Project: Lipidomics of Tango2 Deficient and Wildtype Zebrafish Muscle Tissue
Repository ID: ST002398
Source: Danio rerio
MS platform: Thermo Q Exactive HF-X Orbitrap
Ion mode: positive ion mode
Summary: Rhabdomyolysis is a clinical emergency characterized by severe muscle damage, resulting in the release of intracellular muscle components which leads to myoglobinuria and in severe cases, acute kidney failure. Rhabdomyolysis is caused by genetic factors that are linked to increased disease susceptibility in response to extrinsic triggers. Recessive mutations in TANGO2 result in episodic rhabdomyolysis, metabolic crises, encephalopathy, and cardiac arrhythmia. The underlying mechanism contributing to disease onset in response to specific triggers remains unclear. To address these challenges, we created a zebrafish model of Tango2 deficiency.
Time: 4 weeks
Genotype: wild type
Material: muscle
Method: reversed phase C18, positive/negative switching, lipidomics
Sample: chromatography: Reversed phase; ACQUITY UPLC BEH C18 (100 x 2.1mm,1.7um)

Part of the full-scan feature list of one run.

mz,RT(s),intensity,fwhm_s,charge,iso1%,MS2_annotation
760.586,644,1.0e10,12,1,48,C42H82NO8P [M+H]+
1546.181,646,9.7e8,11,1,97,
744.591,647,1.2e8,6,1,44,
750.544,648,1.8e8,7,1,46,C43H77NO7P+
731.607,648,1.5e8,6,1,23,SM 36:1;O2; C41H83N2O6P [M+H]+
812.617,649,1.3e9,7,1,49,PC 38:3; C46H86NO8P [M+H]+
834.601,649,1.5e8,23,1,50,
786.602,650,8.4e9,7,1,49,C44H85NO8P+
1572.197,650,9.9e8,6,1,98,
848.617,650,3.6e8,6,1,53,C49H87NO8P+
1598.214,650,1.8e8,6,1,95,
1534.182,653,3.2e8,10,1,90,
1560.198,653,2.2e8,9,1,92,
768.555,654,7.3e8,6,1,48,
627.535,654,4.6e8,6,1,45,
794.570,654,1.7e8,7,1,51,
653.551,654,1.3e8,7,1,51,
748.586,655,2.3e9,7,1,46,PC 33:0; C41H82NO8P [M+H]+
820.622,655,1.6e9,7,1,56,PC O-40:6; C48H86NO7P [M+H]+
718.539,655,2.3e8,7,1,43,
577.519,655,2.2e8,7,1,39,C37H69O4+
1522.182,657,3.7e8,6,1,95,
862.633,657,2.4e8,9,1,55,C50H88NO8P [M+H]+
1594.218,657,1.6e8,6,1,98,
774.602,658,6.0e9,15,1,49,
1548.197,658,5.2e8,6,1,95,
809.656,658,2.0e8,6,1,62,
796.622,658,1.4e8,7,1,53,
836.617,659,1.9e9,6,1,52,
990.696,659,5.8e8,6,1,70,
1610.213,659,1.6e8,6,1,101,
1586.212,659,9.7e7,11,1,84,
776.560,661,1.3e9,6,1,50,
812.617,661,1.2e9,7,1,54,PC 38:3; C46H86NO8P [M+H]+
1552.107,661,1.6e8,5,1,104,
635.541,661,1.3e8,6,1,44,
806.570,663,1.5e8,9,1,53,C46H81NO8P+
1520.104,663,1.2e8,5,1,91,
744.555,664,4.2e8,7,1,45,
603.535,664,3.0e8,7,1,44,C39H71O4+
744.591,665,3.1e8,7,1,43,
1520.203,668,1.0e8,7,1,80,
888.648,669,5.4e8,6,1,57,C52H91NO8P+
778.575,669,3.3e8,7,1,50,C45H81NO7P+
822.638,669,2.5e8,6,1,51,PC O-40:5; C48H88NO7P [M+H]+
637.556,669,1.1e8,7,1,53,
720.591,670,8.1e8,7,1,44,
796.622,670,3.4e8,7,1,47,
746.607,671,2.7e9,7,1,47,
794.570,671,9.8e8,7,1,51,
862.633,671,7.3e8,7,1,56,C50H88NO8P [M+H]+
653.551,671,5.3e8,7,1,50,
1588.131,671,1.0e8,6,1,100,
770.570,672,3.1e8,6,1,47,C43H81NO8P+
800.617,674,1.1e9,7,1,51,C45H87NO8P+
838.633,674,4.1e8,6,1,54,
629.551,674,1.4e8,7,1,43,
752.560,676,2.7e8,6,1,49,
834.639,676,1.0e8,7,1,56,C49H89NO7P+
732.555,677,1.2e8,9,1,46,
916.680,677,1.2e8,6,1,62,
591.535,677,1.2e8,6,1,40,
772.622,679,5.4e8,13,1,49,PC O-36:2; C44H86NO7P [M+H]+
856.644,679,3.9e8,5,1,53,
702.544,679,1.9e8,5,1,41,C39H77NO7P+
850.632,679,1.7e8,7,1,53,C49H88NO8P [M+H]+
758.607,679,1.0e8,6,1,47,C43H85NO7P+
992.711,681,1.3e8,6,1,62,C60H98NO8P [M+H]+
814.633,682,1.5e9,7,1,52,PC 38:2; C46H88NO8P [M+H]+
820.585,682,1.4e8,6,1,51,C47H83NO8P+
762.601,684,3.0e9,7,1,47,PC 34:0; C42H84NO8P [M+H]+
1602.242,684,2.2e8,10,1,101,
822.638,684,1.7e8,9,1,51,PC O-40:5; C48H88NO7P [M+H]+
1524.197,684,1.5e8,6,1,83,
1550.212,685,8.1e8,7,1,91,
788.617,686,1.2e10,9,1,50,C44H87NO8P+
1576.228,686,1.9e9,6,1,96,
785.654,687,3.3e8,9,1,49,SM 40:2;O2; C45H89N2O6P [M+H]+
385.274,688,1.5e8,6,1,27,C25H37O3+
816.644,690,3.0e8,9,1,43,
992.712,690,2.4e8,6,1,68,C60H98NO8P [M+H]+
811.670,691,9.0e8,6,1,52,
759.639,691,6.3e8,6,-,-,C43H87N2O6P [M+H]+
840.649,691,4.6e8,7,1,53,
814.596,691,4.5e8,6,1,52,
778.576,691,2.5e8,6,1,51,C45H80NO7P [M+H]+
876.649,691,2.4e8,6,1,59,
673.577,691,2.3e8,7,1,48,C43H77O5+
760.624,692,3.9e8,6,1,51,
890.664,692,1.8e8,10,1,57,C52H93NO8P+
548.541,692,1.0e8,6,1,45,Cer 36:1;O2; C36H71NO3 [M+H-H2O]+
1018.728,695,6.6e9,6,1,68,
746.570,697,8.2e8,6,1,46,
605.551,697,8.1e8,6,1,41,
1492.134,697,1.9e8,6,1,86,
837.686,697,1.4e8,6,1,55,
848.653,697,1.0e8,6,1,57,PC O-42:6; C50H90NO7P [M+H]+
864.648,698,1.7e8,9,1,63,PC 42:5; C50H90NO8P [M+H]+
799.670,700,5.7e8,14,1,52,SM 41:2;O2; C46H91N2O6P [M+H]+
823.670,700,5.3e8,6,1,50,
866.664,700,4.8e8,7,1,56,
892.678,700,1.7e8,17,1,52,C52H95NO8P+
686.572,701,4.0e8,5,1,47,C43H76NO5+
669.546,701,3.0e8,5,1,47,
341.305,701,2.4e8,6,1,24,
385.274,701,1.5e8,6,1,28,C25H37O3+
797.654,703,3.4e8,6,1,49,C46H90N2O6P+
831.696,703,2.1e8,6,1,53,
774.656,703,1.8e8,6,-,-,
825.685,703,1.6e8,7,1,53,C48H94N2O6P+
802.633,704,1.3e9,9,1,51,C45H89NO8P+
776.617,704,7.0e8,15,1,49,PC 35:0; C43H86NO8P [M+H]+
780.591,704,1.1e8,7,1,50,C45H83NO7P+
916.680,706,8.1e8,6,1,59,C54H94NO8P [M+H]+
772.622,706,2.5e8,6,-,-,
890.664,710,5.5e8,6,1,59,C52H93NO8P+
773.655,711,8.9e8,8,-,-,
748.622,711,2.5e8,8,1,44,PC O-34:0; C42H86NO7P [M+H]+
774.639,712,3.8e9,6,1,45,
798.601,712,3.9e8,6,1,51,
828.649,712,2.6e8,16,1,50,C47H91NO8P+
656.619,713,1.0e8,6,1,40,
662.572,715,2.9e8,6,1,43,C41H76NO5+
645.546,715,2.5e8,6,1,46,C41H72O5 [M+H]+
341.305,715,2.4e8,6,1,23,C21H41O3+
667.528,715,1.2e8,6,1,45,
845.712,716,1.1e8,7,1,55,C48H98N2O7P+
577.520,717,5.3e8,7,1,41,C37H69O4+
339.290,717,5.2e8,7,1,24,C21H39O3+
603.535,717,3.3e8,7,1,42,
313.274,717,2.9e8,7,1,20,C19H37O3+
612.557,717,1.8e8,7,1,42,DG 34:1; C37H70O5 [M+NH4]+
638.572,717,1.3e8,7,1,46,C39H76NO5+
617.512,717,1.2e8,7,1,40,
551.504,717,1.2e8,7,1,36,
730.575,718,5.0e8,6,1,44,C41H81NO7P+
842.664,721,1.5e9,8,1,54,PC 40:2; C48H92NO8P [M+H]+
816.649,722,2.5e9,8,1,51,C46H91NO8P+
790.633,722,1.1e9,6,1,49,
811.670,722,1.7e8,6,1,54,SM 42:3;O2; C47H91N2O6P [M+H]+
866.663,722,1.0e8,6,1,58,
1020.743,723,1.1e9,6,1,68,C62H103NO8P+
670.635,725,1.2e8,14,1,48,C41H83NO5 [M+H]+
813.685,726,4.9e9,7,1,53,C47H94N2O6P+
868.680,726,1.1e9,7,1,56,C50H94NO8P [M+H]+
1626.365,726,1.2e8,5,1,105,
835.666,726,1.0e8,7,1,52,C47H93N2NaO6P+
808.667,726,9.9e7,7,1,54,HexCer 42:3;O2; C48H89NO8 [M+H]+
1046.758,728,4.6e8,6,1,72,
894.695,728,3.7e8,12,1,57,C52H96NO8P [M+H]+
904.680,728,2.2e8,6,1,55,C53H94NO8P [M+H]+
839.701,728,2.0e8,7,1,57,SM 44:3;O2; C49H95N2O6P [M+H]+
787.670,729,3.5e9,6,1,51,
385.274,729,1.1e8,6,1,28,C25H37O3+
782.652,731,1.8e8,6,1,51,HexCer 40:2;O2; C46H87NO8 [M+H]+
858.661,732,3.4e8,6,1,61,C55H88NO6+
918.695,732,1.4e8,7,1,59,C54H96NO8P [M+H]+
576.572,732,1.2e8,6,1,40,
628.603,732,1.0e8,6,1,51,Cer 42:3;O2; C42H79NO3 [M+H-H2O]+
892.679,733,2.5e8,8,1,58,PC 44:5; C52H94NO8P [M+H]+
920.709,733,1.3e8,10,1,59,
792.672,734,2.0e8,8,1,63,
827.701,737,6.2e8,13,1,54,
856.680,738,3.3e8,8,1,52,C49H95NO8P+
647.562,738,2.9e8,6,1,47,C41H75O5+
766.657,738,2.0e8,5,1,52,C46H89NO8 [M+H-H2O]+
868.681,739,5.1e8,6,1,55,C50H94NO8P [M+H]+
815.701,739,3.0e8,8,1,52,SM 42:1;O2; C47H95N2O6P [M+H]+
804.649,741,3.8e8,6,1,49,PC 37:0; C45H90NO8P [M+H]+
830.665,741,3.8e8,11,1,51,C47H93NO8P+
825.686,741,2.2e8,8,1,54,C48H94N2O6P+
944.711,741,1.5e8,6,1,61,
684.651,742,2.0e8,6,1,49,
946.724,742,1.5e8,8,1,53,
666.640,742,1.4e8,8,1,45,C42H84NO4+
884.678,742,1.3e8,6,1,65,
846.704,742,1.1e8,6,1,52,C48H95NO10 [M+H]+
789.685,743,2.0e8,6,1,48,SM 40:0;O2; C45H93N2O6P [M+H]+
918.696,745,5.8e8,6,1,59,C54H96NO8P [M+H]+
801.686,747,2.1e9,8,1,52,
691.588,747,1.1e8,5,1,46,C43H79O6+
796.669,747,9.7e7,14,1,55,HexCer 41:2;O2; C47H89NO8 [M+H]+
834.662,748,1.2e8,20,1,60,
910.750,750,1.1e8,28,-,-,C57H100NO7+
590.588,750,9.9e7,6,1,39,
860.678,751,1.5e9,6,1,59,TG 52:10; C55H86O6 [M+NH4]+
595.473,751,2.6e8,6,1,44,C39H63O4+
565.426,751,1.6e8,6,1,40,
843.651,751,1.3e8,6,-,-,
886.693,752,1.4e9,8,1,62,TG 54:11; C57H88O6 [M+NH4]+
593.457,752,1.7e8,6,1,41,C39H61O4+
870.696,754,2.8e9,6,1,58,
605.551,754,1.5e8,10,1,42,C39H73O4+
869.666,754,1.2e8,6,-,-,
1048.774,756,1.7e8,6,1,72,C64H106NO8P [M+H]+
844.680,757,2.1e9,8,1,54,PC 40:1; C48H94NO8P [M+H]+
818.665,757,7.6e8,6,1,51,
896.711,759,4.3e8,9,1,58,PC 44:3; C52H98NO8P [M+H]+
698.666,759,1.4e8,6,1,49,C43H87NO5 [M+H]+
841.717,760,7.5e8,6,1,53,C49H98N2O6P+
